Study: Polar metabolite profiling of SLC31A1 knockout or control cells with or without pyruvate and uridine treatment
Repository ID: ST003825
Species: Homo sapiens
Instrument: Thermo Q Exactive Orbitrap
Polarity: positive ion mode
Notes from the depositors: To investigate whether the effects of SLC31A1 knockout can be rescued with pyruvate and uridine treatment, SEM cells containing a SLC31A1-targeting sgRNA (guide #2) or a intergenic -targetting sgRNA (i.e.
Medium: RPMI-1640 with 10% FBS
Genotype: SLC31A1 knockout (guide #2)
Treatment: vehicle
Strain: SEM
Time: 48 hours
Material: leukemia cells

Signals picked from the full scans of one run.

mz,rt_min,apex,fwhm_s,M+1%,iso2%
658.783,18.49,4.5e4,15,-,-
262.855,18.49,4.3e4,24,-,-
782.718,18.49,3.9e4,11,-,-
796.688,18.49,3.7e4,20,-,-
846.661,18.49,3.5e4,23,-,-
99.055,18.49,3.1e4,52,-,-
139.087,18.49,2.9e4,95,-,-
382.795,18.52,1.4e5,17,-,-
572.740,18.52,1.0e5,12,-,-
634.738,18.52,8.0e4,20,-,-
512.739,18.52,6.1e4,18,-,-
202.918,18.52,5.9e4,30,-,-
138.919,18.52,5.8e4,27,-,-
360.813,18.52,5.6e4,14,-,-
330.864,18.52,5.3e4,23,-,-
734.695,18.52,5.3e4,23,-,-
354.779,18.52,5.0e4,14,-,-
672.696,18.52,4.9e4,15,-,-
628.730,18.52,4.7e4,9,-,-
694.673,18.52,3.9e4,15,-,-
902.656,18.52,3.9e4,15,-,-
656.695,18.52,3.8e4,23,-,-
592.776,18.52,3.8e4,17,-,-
552.733,18.52,3.7e4,20,-,-
964.653,18.52,3.5e4,23,-,-
156.150,18.52,3.1e4,93,-,-
156.945,18.54,7.2e4,29,-,-
180.872,18.54,4.9e4,17,-,-
778.654,18.54,3.9e4,17,-,-
544.752,18.54,3.5e4,8,-,-
232.842,18.54,3.4e4,11,-,-
756.672,18.54,3.4e4,18,-,-
314.787,18.54,3.4e4,11,-,-
720.718,18.54,3.2e4,15,-,-
618.699,18.54,3.2e4,12,-,-
159.149,18.57,8.6e4,111,-,-
116.071,18.57,4.3e4,62,-,-
230.140,18.57,3.6e4,66,-,-
150.027,18.57,3.5e4,93,-,-
226.180,18.60,1.2e5,127,-,-
